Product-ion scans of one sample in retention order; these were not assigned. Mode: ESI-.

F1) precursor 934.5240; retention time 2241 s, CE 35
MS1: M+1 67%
{"MZ": [916.4434,902.5832,890.3668,889.3340,887.9571,836.5261,806.8905,805.9069,802.0992,788.3975,784.2958,745.1871,744.4514,734.6124,719.4222,637.5165,561.3364,511.4656],
 "intensity": [126,31,999,125,133,67,48,229,63,249,33,151,44,73,234,56,58,39]}

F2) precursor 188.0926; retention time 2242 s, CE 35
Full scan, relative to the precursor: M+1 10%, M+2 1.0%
{"MZ": [170.1033,144.0148,126.0385,116.0001,99.9651],
 "intensity": [36,999,69,292,110]}

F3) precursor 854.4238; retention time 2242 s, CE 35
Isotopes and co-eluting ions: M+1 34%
{"MZ": [838.5322,837.4447,836.4876,740.4863,726.5092,725.4566,708.4506,707.4246,663.4965,642.5004,641.4587,512.3491,494.3253,469.3407,384.2687,340.2852],
 "intensity": [90,321,417,33,320,999,143,294,54,35,139,131,39,98,42,80]}

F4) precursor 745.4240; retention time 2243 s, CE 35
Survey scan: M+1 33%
{"MZ": [729.5899,728.5368,727.7462,702.6161,631.4796,615.3885,614.4041,587.4852,586.4316,583.6459,572.4746,571.3929,570.6877,532.4557,531.4222,504.4942,503.5243,487.4002,486.3325,485.4818,465.5267,455.5126,407.3110,406.3297,390.3008,389.2153,356.3918,355.3302,345.3606,291.2522,290.2102,224.1341],
 "intensity": [137,129,33,31,43,670,761,121,77,34,767,999,171,38,52,41,52,74,61,31,35,31,172,263,72,152,114,299,34,253,632,60]}

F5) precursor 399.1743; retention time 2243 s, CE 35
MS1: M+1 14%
{"MZ": [381.1796,188.0629],
 "intensity": [69,999]}

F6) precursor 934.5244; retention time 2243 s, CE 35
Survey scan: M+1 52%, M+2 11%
{"MZ": [916.7996,916.1706,913.7437,900.3890,890.5079,824.3770,806.3021,805.5385,801.9212,787.3993,722.4588,719.4865,659.3565,624.4781,613.4341,582.1584,565.8043],
 "intensity": [118,199,176,145,999,53,222,153,133,64,43,164,48,331,35,98,61]}

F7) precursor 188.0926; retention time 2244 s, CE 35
{"MZ": [169.9413,143.9873,126.0252,115.9460,99.8967],
 "intensity": [38,999,67,278,118]}

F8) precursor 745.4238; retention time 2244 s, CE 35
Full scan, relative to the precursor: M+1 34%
{"MZ": [729.5245,728.4873,631.5220,615.4042,614.4772,613.8743,587.5673,586.4126,582.4694,572.3895,571.4172,570.4738,553.5583,531.1795,504.5956,503.4106,488.3801,487.4168,486.4377,465.4043,407.3668,406.2979,390.2867,389.2209,356.3455,355.2892,345.3492,325.3978,291.2581,290.2231,262.2375],
 "intensity": [92,163,68,410,697,57,52,71,33,567,999,135,37,55,35,42,34,58,55,39,136,221,36,133,90,270,39,37,175,664,32]}

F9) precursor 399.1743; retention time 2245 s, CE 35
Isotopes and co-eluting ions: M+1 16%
{"MZ": [381.2249,188.1067],
 "intensity": [76,999]}

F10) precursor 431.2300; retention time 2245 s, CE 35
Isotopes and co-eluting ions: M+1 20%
{"MZ": [413.3752,412.3189,387.2854,386.1301,369.2417,359.0739,316.1451,285.0875,272.2876,263.1828,245.1163,241.9689,220.0865,215.0798,188.0654,185.1478,163.0999,152.0802],
 "intensity": [55,44,638,80,31,45,406,33,310,94,49,999,66,315,33,136,640,517]}

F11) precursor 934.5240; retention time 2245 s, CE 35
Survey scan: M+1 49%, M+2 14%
{"MZ": [916.4135,890.3456,862.2305,856.6875,849.4951,819.6219,806.4575,804.5211,788.6028,736.4049,722.8712,719.4796,673.4250,646.0824,624.4603,604.6054,592.4248,531.5582,530.3408,497.2387,495.4423],
 "intensity": [100,999,52,34,43,292,136,50,46,43,153,318,70,77,41,39,68,39,94,119,47]}

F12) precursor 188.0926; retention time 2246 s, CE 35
{"MZ": [170.0602,144.0038,126.0797,115.9529,99.9652],
 "intensity": [47,999,69,281,117]}

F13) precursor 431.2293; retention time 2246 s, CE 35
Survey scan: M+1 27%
{"MZ": [413.2667,412.2744,387.3462,386.1648,359.0914,358.0710,316.2128,284.1851,272.1725,263.2229,245.2250,241.9958,220.1216,215.1398,188.1616,185.0193,167.0086,163.1006,152.0543,146.0653],
 "intensity": [85,107,639,70,61,38,440,43,277,128,67,999,93,521,65,185,37,753,774,53]}

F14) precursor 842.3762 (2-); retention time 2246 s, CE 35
{"MZ": [1396.6211,1395.6752,1394.6091,1103.4929,833.5917,820.6523,811.6599,720.5163,697.9371,697.0767,676.0547,675.1865,673.3774,290.0996],
 "intensity": [175,637,956,91,176,155,79,35,75,999,74,532,31,234]}

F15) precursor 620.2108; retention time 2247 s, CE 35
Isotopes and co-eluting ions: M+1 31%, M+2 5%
{"MZ": [610.5070,602.4631,601.7374,552.9730,431.1885,430.1141],
 "intensity": [235,41,104,63,999,207]}

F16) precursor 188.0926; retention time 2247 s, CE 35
{"MZ": [171.0108,145.0021,127.0696,117.0279,115.9382,100.9381,99.9072],
 "intensity": [40,999,58,226,141,78,46]}

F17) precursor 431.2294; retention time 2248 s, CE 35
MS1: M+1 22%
{"MZ": [413.2290,412.1757,387.3165,386.0635,359.1658,358.1317,316.2083,287.0296,285.1309,283.9715,272.3096,263.2256,259.2144,245.1324,241.9771,232.1342,220.1265,215.0538,198.0669,188.2223,185.0995,167.0761,163.0836,152.0408],
 "intensity": [54,93,738,147,51,60,589,86,79,49,269,143,39,45,999,54,112,509,33,32,273,31,850,743]}

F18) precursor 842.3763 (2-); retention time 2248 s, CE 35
{"MZ": [1396.6887,1395.5697,1394.5658,1104.5759,1103.5776,833.6380,820.7281,811.6686,720.6056,697.5342,696.8798,676.0087,675.1413,673.3961,290.0893],
 "intensity": [194,573,999,53,74,135,171,54,47,435,595,72,436,36,188]}

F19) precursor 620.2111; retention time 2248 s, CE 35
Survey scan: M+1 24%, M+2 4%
{"MZ": [610.5710,602.5464,601.6481,553.5578,552.8371,431.1917,430.2820,242.1594],
 "intensity": [473,108,227,58,82,999,282,37]}

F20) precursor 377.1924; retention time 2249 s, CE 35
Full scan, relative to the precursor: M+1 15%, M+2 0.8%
{"MZ": [334.2169,277.3038,189.1081,188.1013],
 "intensity": [866,65,734,999]}

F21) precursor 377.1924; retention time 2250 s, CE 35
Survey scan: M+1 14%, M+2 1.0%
{"MZ": [188.0516],
 "intensity": [999]}

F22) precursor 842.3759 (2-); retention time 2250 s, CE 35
{"MZ": [1396.6241,1395.6461,1394.5828,1104.4884,1103.4875,833.6049,821.2083,820.4359,811.6696,721.4680,720.4325,697.9522,697.1076,675.9969,675.1832,673.2956,290.2264],
 "intensity": [153,513,999,36,68,136,60,76,59,31,43,70,928,66,450,34,150]}

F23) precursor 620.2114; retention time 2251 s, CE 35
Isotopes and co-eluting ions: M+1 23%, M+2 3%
{"MZ": [610.5113,602.4760,601.6453,554.0045,553.1325,431.1638,430.1954],
 "intensity": [999,204,569,66,348,951,280]}

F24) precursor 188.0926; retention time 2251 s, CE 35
{"MZ": [171.0239,144.9852,144.0997,127.1026,116.9605,115.9852,100.9733,99.9594],
 "intensity": [45,999,175,66,236,137,89,54]}

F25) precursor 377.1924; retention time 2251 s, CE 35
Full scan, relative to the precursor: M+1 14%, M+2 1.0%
{"MZ": [360.0565,334.3273,259.2142,189.1074,188.0645],
 "intensity": [46,877,32,749,999]}

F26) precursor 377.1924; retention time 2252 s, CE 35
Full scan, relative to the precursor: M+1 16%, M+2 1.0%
{"MZ": [188.0659],
 "intensity": [999]}

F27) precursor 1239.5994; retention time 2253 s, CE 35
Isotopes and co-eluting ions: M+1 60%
{"MZ": [1221.5873,1204.6288,1203.5652,1186.4985,1124.6315,1106.6418],
 "intensity": [999,139,297,74,38,75]}

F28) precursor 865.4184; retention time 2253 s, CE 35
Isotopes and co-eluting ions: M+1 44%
{"MZ": [847.4052,719.4653],
 "intensity": [999,109]}

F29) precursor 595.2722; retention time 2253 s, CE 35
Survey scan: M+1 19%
{"MZ": [577.3230,551.4329,550.5432,533.3829,466.3298,449.3282,448.3113,355.2888,338.0899,239.1673,238.1684],
 "intensity": [999,506,71,134,99,43,87,95,37,40,67]}

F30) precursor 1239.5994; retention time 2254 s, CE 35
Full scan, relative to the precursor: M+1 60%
{"MZ": [1222.5974,1221.5544,1205.6333,1204.5500,1203.5559,1186.5396,1124.5898,1106.5117],
 "intensity": [269,999,33,200,243,48,33,65]}

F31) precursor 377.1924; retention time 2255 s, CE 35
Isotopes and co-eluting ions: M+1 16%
{"MZ": [289.1789,188.0701],
 "intensity": [33,999]}

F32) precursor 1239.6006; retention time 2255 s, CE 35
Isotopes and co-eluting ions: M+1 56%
{"MZ": [1221.5520,1204.6458,1203.4932,1186.4106,1124.6696,1106.4685],
 "intensity": [999,163,261,92,33,60]}

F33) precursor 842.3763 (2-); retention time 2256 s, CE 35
{"MZ": [1395.6216,1394.5928,1103.4102,833.5428,824.6868,820.6013,811.5154,720.5182,696.9625,674.9379,290.1302],
 "intensity": [44,999,45,49,52,127,110,38,610,328,138]}

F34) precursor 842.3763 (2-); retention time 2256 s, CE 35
{"MZ": [1395.6290,1394.6263,1103.5398,833.5137,824.6240,820.5538,812.0811,811.4587,720.4437,697.1113,676.4670,675.5622,674.9203,673.3987,290.1102],
 "intensity": [470,999,108,114,200,152,67,60,54,959,36,184,363,46,194]}

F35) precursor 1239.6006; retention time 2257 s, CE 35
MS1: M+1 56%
{"MZ": [1222.5522,1221.5684,1205.5026,1204.5425,1203.5337,1186.5607,1124.5886,1106.5618],
 "intensity": [325,999,54,228,218,58,31,68]}

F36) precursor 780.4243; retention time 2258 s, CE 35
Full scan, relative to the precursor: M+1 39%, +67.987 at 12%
{"MZ": [736.4915,718.4667,590.4415],
 "intensity": [999,59,58]}

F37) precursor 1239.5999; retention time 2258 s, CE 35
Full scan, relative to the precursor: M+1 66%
{"MZ": [1221.5732,1204.5315,1203.5631,1186.5564,1106.5591],
 "intensity": [999,188,305,55,55]}

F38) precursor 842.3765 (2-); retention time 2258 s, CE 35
{"MZ": [1395.5704,1394.6000,1103.5132,833.4691,824.6205,823.4891,820.5618,811.5278,720.3712,696.9017,677.5620,676.6345,674.9170,673.3624,290.2331],
 "intensity": [70,999,71,112,89,40,135,100,83,553,43,39,376,45,161]}

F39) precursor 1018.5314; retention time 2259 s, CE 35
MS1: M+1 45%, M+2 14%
{"MZ": [1001.4700,1000.5359,995.7319,983.6493,956.5685,939.6034,887.3488,881.7329,864.2864,843.6129,826.5410,805.5419,799.5533,753.4684,696.6025,677.5409,676.3883,659.4411,658.5744,631.5605,616.5470,615.6158,598.4330,583.5043,582.8336,565.4044,549.3365,548.3004,533.4984,532.4615,522.1431,479.4279,461.4950,396.3086,340.3138,321.1370],
 "intensity": [624,808,96,246,184,35,699,79,86,519,47,49,32,245,35,185,608,999,138,36,87,112,48,403,37,52,63,86,38,126,56,78,41,122,300,179]}

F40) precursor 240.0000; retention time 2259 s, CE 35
{"MZ": [159.9896],
 "intensity": [999]}

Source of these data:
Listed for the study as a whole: food metagenome, blank sample
MS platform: LTQ-FT (Thermo Fisher Scientific)
Sample: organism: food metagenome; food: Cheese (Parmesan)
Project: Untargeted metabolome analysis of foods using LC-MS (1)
